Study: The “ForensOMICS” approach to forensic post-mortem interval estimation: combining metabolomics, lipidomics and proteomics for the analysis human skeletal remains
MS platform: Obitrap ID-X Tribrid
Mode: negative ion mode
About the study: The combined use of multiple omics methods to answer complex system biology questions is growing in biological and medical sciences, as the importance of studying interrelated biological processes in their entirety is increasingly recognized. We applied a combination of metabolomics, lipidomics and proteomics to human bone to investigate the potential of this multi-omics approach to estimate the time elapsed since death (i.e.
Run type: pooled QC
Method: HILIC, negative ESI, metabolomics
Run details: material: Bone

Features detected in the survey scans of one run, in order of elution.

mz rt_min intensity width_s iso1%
658.397 1.47 3.5e5 7 46
544.311 1.47 2.6e5 7 32
445.258 1.51 4.2e6 3 25
489.284 1.51 5.0e5 3 25
726.384 1.51 4.1e5 3 53
612.298 1.51 2.7e5 2 42
684.337 1.51 2.6e5 3 41
412.121 1.52 6.4e5 3 -
517.298 1.52 4.3e5 10 -
559.344 1.63 1.4e6 10 39
455.100 1.63 1.0e6 4 14
377.084 1.63 4.3e5 4 11
726.384 1.63 3.4e5 4 44
387.113 1.64 1.6e6 5 15
417.126 1.65 6.4e5 3 23
356.167 1.65 2.8e5 4 -
362.968 1.66 2.5e6 5 8
443.224 1.66 2.1e6 3 25
583.355 1.66 9.0e5 3 35
441.209 1.66 7.2e5 3 24
394.974 1.66 5.7e5 5 -
459.219 1.66 4.2e5 3 -
445.240 1.66 4.1e5 2 32
457.204 1.66 3.8e5 4 28
510.180 1.66 3.6e5 3 25
439.193 1.66 3.1e5 4 -
385.132 1.66 3.0e5 4 -
355.074 1.66 2.7e5 3 -
387.173 1.66 2.5e5 3 -
469.363 1.67 9.6e5 5 33
441.158 1.67 6.9e5 4 22
407.167 1.67 5.4e5 4 22
427.142 1.67 3.3e5 4 -
421.183 1.67 2.7e5 4 -
399.148 1.67 2.7e5 4 -
484.201 1.67 2.6e5 4 21
412.964 1.68 4.5e6 5 9
368.975 1.69 1.5e6 5 9
354.127 1.69 5.0e5 4 -
356.106 1.69 3.1e5 4 -
489.265 1.70 2.6e5 4 -
353.231 1.70 2.5e5 7 -
462.961 1.71 1.1e6 5 11
512.958 1.71 3.2e5 5 -
641.461 1.72 4.4e5 6 44
476.977 1.72 2.6e5 6 -
511.410 1.72 2.5e5 6 39
355.228 1.74 4.2e5 6 27
666.057 1.75 3.5e6 6 51
371.278 1.78 4.4e5 10 21
421.278 1.78 2.9e5 13 -
452.921 1.79 7.3e5 9 -
588.895 1.79 4.4e5 8 -
604.869 1.80 3.6e5 8 -
365.139 1.80 2.8e5 8 19
384.933 1.81 8.4e5 8 8
520.908 1.81 5.4e5 9 11
536.882 1.81 3.6e5 8 -
513.017 1.81 3.0e5 8 -
421.224 1.82 5.7e5 8 25
468.895 1.82 5.4e5 7 -
400.907 1.82 3.7e5 8 -
447.141 1.82 3.2e5 6 -
379.154 1.83 7.8e5 6 21
447.195 1.85 3.7e5 8 30
361.198 1.85 3.1e5 12 21
379.208 1.86 1.2e6 9 22
373.043 1.86 7.7e5 9 28
431.201 1.87 6.9e5 9 20
449.211 1.87 4.1e5 14 -
499.188 1.87 2.5e5 8 26
363.214 1.88 1.6e6 10 23
433.216 1.88 3.4e5 15 30
393.170 1.93 7.3e5 9 21
447.062 1.94 7.5e5 8 36
591.461 1.94 7.1e5 10 -
589.445 1.94 4.6e5 10 51
631.453 1.94 3.5e5 11 47
367.214 1.94 2.6e5 6 -
371.064 1.95 5.8e5 5 31
615.458 1.95 2.8e5 10 48
592.464 1.97 3.0e5 11 -
411.240 1.98 2.6e5 6 22
848.489 1.99 3.9e5 9 65
365.229 2.00 1.1e6 14 -
485.281 2.00 6.5e5 6 32
838.461 2.00 4.8e5 10 57
407.185 2.00 4.4e5 6 25
649.464 2.00 4.1e5 5 36
489.276 2.01 6.4e6 5 32
381.224 2.01 1.7e6 13 19
633.469 2.01 6.7e5 6 37
627.481 2.01 6.7e5 5 44
367.230 2.01 3.8e5 7 19
645.510 2.01 3.6e5 8 51
365.216 2.01 3.6e5 6 -
611.486 2.02 1.3e6 5 41
593.476 2.02 9.5e5 9 42
521.081 2.02 4.1e5 6 45
597.507 2.03 3.2e6 9 -
613.502 2.03 2.9e6 6 40
595.492 2.03 2.1e6 6 39
617.474 2.03 4.8e5 8 41
635.484 2.04 1.0e6 6 43
585.097 2.04 4.8e5 6 46
639.463 2.04 3.8e5 6 41
366.232 2.04 3.0e5 14 -
619.491 2.05 1.4e6 9 43
388.251 2.05 4.6e5 5 21
605.480 2.05 4.2e5 8 39
629.515 2.06 2.8e5 10 44
598.511 2.07 1.2e6 9 -
615.009 2.07 6.4e5 6 15
623.450 2.07 6.2e5 12 39
770.492 2.07 5.4e5 5 47
581.440 2.07 3.4e5 15 -
687.476 2.07 2.6e5 6 51
473.281 2.08 4.3e6 5 37
828.521 2.08 1.8e6 5 49
818.492 2.08 1.2e6 5 48
780.521 2.08 1.1e6 6 46
774.550 2.08 4.0e5 6 -
381.245 2.08 3.2e5 7 -
425.256 2.08 2.6e5 5 27
773.546 2.11 7.7e5 6 -
399.182 2.11 4.0e5 9 -
821.491 2.11 2.9e5 6 33
367.245 2.12 5.7e6 10 22
607.455 2.12 1.4e6 19 42
689.492 2.12 1.1e6 7 43
383.219 2.12 5.2e5 10 23
426.299 2.12 3.3e5 5 35
570.450 2.12 3.2e5 6 41
757.479 2.12 3.0e5 8 46
599.523 2.13 1.5e7 6 40
621.505 2.13 4.8e6 6 40
794.537 2.13 2.6e6 6 47
784.508 2.13 1.2e6 6 44
435.232 2.13 9.4e5 12 27
943.751 2.13 5.6e5 5 56
637.480 2.13 4.6e5 7 41
489.276 2.14 6.0e6 5 31
366.300 2.14 4.1e5 6 18
363.219 2.14 3.5e5 5 19
357.216 2.14 2.8e5 7 -
748.530 2.14 2.6e5 6 53
631.531 2.15 1.9e6 9 45
745.617 2.15 7.0e5 10 65
484.308 2.16 6.3e5 9 30
605.440 2.16 4.2e5 25 -
703.571 2.16 3.2e5 10 55
625.466 2.17 6.0e5 16 41
503.219 2.17 3.1e5 12 30
681.001 2.18 4.3e5 6 19
481.351 2.18 4.0e5 5 37
459.292 2.18 3.0e5 6 26
598.394 2.19 3.2e5 10 -
659.115 2.20 5.8e5 5 60
583.117 2.20 2.7e5 5 59
609.471 2.21 1.5e6 17 43
392.315 2.21 3.1e5 6 27
416.336 2.21 2.7e5 7 31
414.321 2.22 2.9e5 8 24
419.049 2.24 7.7e5 8 30
564.328 2.24 4.2e5 6 30
428.315 2.32 5.3e5 6 31
507.119 2.36 4.2e5 5 37
497.346 2.36 2.8e5 7 31
380.315 2.39 4.0e5 10 30
394.331 2.40 8.8e5 9 27
414.321 2.41 3.9e5 8 27
447.062 2.42 4.5e5 7 36
701.424 2.42 3.8e5 7 44
540.328 2.43 9.4e6 5 29
608.316 2.43 6.9e5 7 27
733.134 2.43 4.9e5 7 65
657.136 2.43 3.4e5 6 53
676.303 2.44 3.0e5 7 34
669.456 2.45 6.5e5 6 43
611.486 2.46 7.6e5 9 41
566.344 2.47 3.1e6 6 33
695.471 2.47 4.6e5 7 43
452.276 2.47 3.5e5 6 28
428.336 2.47 3.0e5 5 25
461.321 2.47 3.0e5 5 27
635.505 2.50 1.5e6 5 40
749.591 2.50 6.5e5 5 61
580.456 2.50 4.3e5 10 31
479.332 2.50 3.8e5 10 30
505.209 2.50 3.1e5 5 37
408.346 2.50 3.0e5 5 25
707.544 2.50 3.0e5 5 63
368.081 2.50 2.9e5 43 -
437.101 2.51 1.3e6 5 27
607.474 2.51 4.5e5 5 34
371.219 2.51 3.2e5 5 -
478.292 2.52 4.2e5 7 32
488.282 2.53 4.3e5 5 34
439.304 2.53 3.4e5 5 26
353.141 2.54 5.2e5 4 26
